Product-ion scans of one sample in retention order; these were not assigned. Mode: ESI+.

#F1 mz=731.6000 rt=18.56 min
184.0560 999
185.0468 286
186.0629 129
682.1843 90
713.6737 193

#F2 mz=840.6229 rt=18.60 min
655.6816 999
656.3152 34
755.6764 23
781.7877 79
782.7193 834
808.7828 158

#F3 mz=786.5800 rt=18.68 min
120.9662 24
125.0001 45
164.0086 35
184.0738 999
185.0774 395
186.0781 363
187.0816 69
623.5048 31
645.4868 108

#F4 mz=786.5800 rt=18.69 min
184.0612 999
185.0511 405
186.0375 349
187.0502 65
645.5272 340
663.5862 27
743.5112 469

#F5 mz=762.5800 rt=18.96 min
125.0001 40
184.0738 999
185.0774 445
186.0781 431
187.0816 100

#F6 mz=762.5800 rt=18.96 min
184.0328 999
185.0376 467
186.0343 443
187.0398 113
762.5803 35

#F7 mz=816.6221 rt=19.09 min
184.0449 39
502.4822 132
503.4270 34
504.4695 47
546.8076 52
602.6511 37
631.7125 48
674.8281 68
675.6890 189
757.8253 79
758.7012 999
761.6351 35
786.8127 84
788.3948 22
791.2011 32
796.3824 26
798.6931 41
799.8262 78
816.6187 60

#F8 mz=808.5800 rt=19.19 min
184.0566 180
623.5621 22
624.5493 118
625.5164 39
747.8810 170
748.5864 999
749.4853 288

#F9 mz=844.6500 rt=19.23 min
184.0522 34
502.3962 39
661.6346 45
784.5481 143
785.6463 683
786.6440 367
806.6110 999
807.6193 287
812.6480 26
826.8761 25
827.6552 21

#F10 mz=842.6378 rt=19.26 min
121.9573 46
146.9821 416
184.0733 505
293.9181 56
306.9043 46
363.4195 52
567.1244 55
633.3852 47
637.5136 111
647.5469 50
659.5021 999
675.0160 48
715.5582 44
783.4919 145

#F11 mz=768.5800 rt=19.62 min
184.0497 999
185.0326 178
185.9983 28
526.3447 41
527.3314 77
528.2908 20

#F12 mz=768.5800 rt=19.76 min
184.0378 999
185.0385 201
186.0627 54
526.4125 27
527.3736 57
528.3701 31
587.7953 32
627.5803 22
709.5723 89

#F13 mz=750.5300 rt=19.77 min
91.0541 48
93.0697 39
95.0850 22
105.0690 25
107.0859 31
117.0700 25
119.0861 46
131.0857 44
133.1001 29
146.1052 24
159.1180 27
173.1347 21
179.9831 35
184.0736 116
266.2845 79
267.2878 67
268.2912 33
283.2635 43
363.2919 49
364.2625 159
365.2649 211
366.2681 62
385.2749 482
386.2779 999
387.2813 744
482.2592 22
707.4753 79
732.5285 39

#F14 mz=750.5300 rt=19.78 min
266.2748 35
267.3208 31
363.3385 22
364.3182 806
365.2766 999
366.2498 470
385.2742 168
386.2776 360
387.2773 273
388.2462 59
609.5515 69
706.5317 39
707.5400 63
731.6135 63
732.5769 388

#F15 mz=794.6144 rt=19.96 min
184.1273 572
611.5967 146
735.5657 999

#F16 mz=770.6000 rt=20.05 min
184.0404 999
185.0319 210
186.0815 49
646.6578 23

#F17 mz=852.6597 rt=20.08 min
184.0978 45
283.3063 159
284.2643 42
464.4447 49
478.4465 41
490.4039 158
579.7303 70
608.4628 37
668.5868 44
669.5336 66
722.5804 49
734.7674 187
735.6896 740
775.7151 40
791.4912 39
792.5748 258
793.5524 448
794.5849 651
795.7294 40
816.6129 74
817.7115 111
820.7723 82
822.8002 127
832.6059 79
833.7156 98
834.7100 109
835.6785 64
852.6520 999

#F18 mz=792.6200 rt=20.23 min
184.0943 106
478.3684 21
609.6661 25
651.6239 250
663.6505 35
732.8003 88
733.6279 791
734.6815 999

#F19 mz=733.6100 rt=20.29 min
125.0001 24
184.0737 999
185.0774 251
186.0781 118

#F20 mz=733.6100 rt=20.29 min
184.1264 999
185.1044 290
186.1123 98
715.8050 188

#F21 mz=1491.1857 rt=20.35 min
731.7048 563
732.7025 400
745.6488 33
746.7370 26
760.7137 754
761.6892 566
774.7242 102
775.6937 71
943.7401 999
944.7670 927

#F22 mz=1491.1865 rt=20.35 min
731.6785 506
745.6686 30
760.6765 709
774.6855 86
943.7266 999

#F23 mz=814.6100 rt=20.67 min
125.0000 37
184.0737 999
185.0773 367
186.0781 296
187.0817 50
673.5182 63

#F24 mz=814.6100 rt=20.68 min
184.0316 999
185.0462 415
186.0583 317
187.0338 50
673.5469 186
691.6329 20
771.5185 233

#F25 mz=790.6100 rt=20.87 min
184.0666 999
185.0197 424
186.0233 301
187.0089 57

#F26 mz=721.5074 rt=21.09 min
153.8167 55
165.1372 60
184.0737 999
185.0777 325
186.0789 112
214.9095 69
263.7084 65
280.2992 148
334.3270 56
372.7461 71
404.0817 69
586.5720 63
597.1502 57
650.1970 64

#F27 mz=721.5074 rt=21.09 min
184.1027 999
185.1516 279
186.2232 144
247.1253 36
255.2875 75
331.2783 51
419.5034 37
421.1738 50
430.1755 46
477.3106 75
480.5199 66
493.5900 86
515.4831 43
571.5098 48
575.6180 126
579.7701 65
580.7058 46
596.7595 96
597.8062 316
598.6896 41
620.4518 34
661.6024 81
675.8159 42
677.4604 72
686.6298 56
703.2493 37
704.0491 139
704.8653 170

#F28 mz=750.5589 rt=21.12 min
125.0003 39
146.9823 102
184.0737 999
185.0773 255
186.0783 77
604.5398 31
626.5206 36

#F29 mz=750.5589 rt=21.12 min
184.0625 999
185.0678 203
364.3640 116
387.4401 44
390.2781 65
392.3744 23
603.6441 39
609.6891 32
625.6539 660
626.6260 599
651.6269 32
663.5674 159
706.4454 39
707.7283 50
732.6662 47

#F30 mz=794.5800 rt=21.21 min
184.0480 110
264.2365 69
614.6511 130
632.6531 40
653.5956 999
654.2657 21
734.6351 258
735.6168 138
794.5829 43

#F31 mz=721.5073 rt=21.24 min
125.0002 26
184.0736 999
185.0772 242
186.0779 106

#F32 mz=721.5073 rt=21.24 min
184.0534 999
185.0022 217
186.0620 130
187.1247 21
479.3027 21
480.4321 33
597.5933 23
663.2377 34
703.3919 32

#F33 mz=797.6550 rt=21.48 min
184.0769 999
185.0583 43
737.6970 49
738.6680 70
779.7669 173

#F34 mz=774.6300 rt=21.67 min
184.0645 999
185.0310 182
186.0593 37
198.0594 39
414.3998 23
650.6819 66
731.5911 78
774.6342 93

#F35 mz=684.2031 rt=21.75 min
147.0660 71
149.0453 356
167.0556 51
207.0329 79
221.0850 468
223.0641 74
225.0435 310
239.0956 162
266.2848 240
266.9998 83
281.0516 184
285.0103 243
292.3007 168
295.1037 32
299.0626 163
324.9870 30
341.0187 999
342.9985 23
355.0710 652
359.0293 883
400.9856 176
415.0383 32
418.9969 58
429.0898 306
475.0048 75

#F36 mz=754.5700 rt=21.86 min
361.3173 149
362.3336 235
363.3154 131
392.3609 692
393.3460 999
394.3417 513
735.7426 125
736.6742 403

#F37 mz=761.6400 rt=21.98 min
184.0844 999
185.0959 284
186.0634 125
742.7699 35
743.7535 198

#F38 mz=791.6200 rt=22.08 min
184.0557 999
185.0427 278
186.0593 127
762.1318 44
781.8713 20

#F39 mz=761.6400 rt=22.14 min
184.0721 999
185.0683 288
186.0294 86
742.6949 38
743.7208 170

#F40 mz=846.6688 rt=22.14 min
504.4949 24
530.2281 31
661.7399 65
787.5436 683
788.6136 999
807.9293 22
816.2847 77
817.0512 30
829.7191 39
837.3453 71

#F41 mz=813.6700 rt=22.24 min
184.0781 999
185.0403 210
186.0516 61
794.8300 133
795.7911 145

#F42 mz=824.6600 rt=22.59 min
184.0882 999
510.4205 24
640.7120 20
641.6673 75
763.7833 93
764.7750 738
765.6793 764
795.2339 22
795.8672 26

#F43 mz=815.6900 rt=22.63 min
184.0315 999
185.0194 264
186.0210 82
755.5142 26
756.6383 49
785.3824 45
796.6870 30
797.7007 145
806.3257 48
815.6920 251

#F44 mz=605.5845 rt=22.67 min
299.2707 573
300.2712 29
345.3662 29
346.3232 497
569.6529 38
570.5780 681
586.7374 27
587.9142 105
588.5741 999

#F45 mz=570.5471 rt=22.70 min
123.1371 103
137.1722 87
225.2307 929
254.3008 435
271.3315 163
299.2925 999
496.6754 202
552.5789 100
553.4977 172

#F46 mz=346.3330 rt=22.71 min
81.0492 65
93.1031 37
95.0527 73
96.1332 33
97.0824 100
99.1100 48
100.0887 34
107.1001 34
111.1114 48
114.1158 35
123.1119 31
135.1782 168
136.0652 38
140.1168 25
149.1115 107
163.1546 46
172.2250 71
254.2787 479
272.3129 999
328.3946 77
329.2652 38

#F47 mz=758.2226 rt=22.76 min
125.0000 24
147.0661 120
149.0453 516
167.0559 74
184.0739 999
207.0328 62
221.0851 371
223.0645 28
225.0436 250
239.0956 131
266.9997 50
281.0518 749
285.0103 131
299.0626 617
324.9865 23
326.9668 99
341.0188 533
344.9774 162
355.0711 352
359.0294 460
400.9861 45
415.0378 441
429.0898 109
460.9523 21
475.0055 53
503.1075 24
599.5978 33

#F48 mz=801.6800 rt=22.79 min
184.0981 999
185.0320 156
186.0416 23
782.8145 160
783.7986 67

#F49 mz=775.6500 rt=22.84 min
125.0000 30
184.0737 999
185.0773 110
198.0894 168

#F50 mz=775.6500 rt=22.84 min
184.0338 999
185.0457 125
198.0584 183
757.7150 29
775.6534 69

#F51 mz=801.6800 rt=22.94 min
184.0490 999
185.0223 101
198.0409 28
782.7324 110
783.7305 58

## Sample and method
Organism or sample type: Homo sapiens
Mass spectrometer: LTQ Velos ETD
Method: LC-MS/MS lipidomics, positive mode
Material: blood plasma
Dataset: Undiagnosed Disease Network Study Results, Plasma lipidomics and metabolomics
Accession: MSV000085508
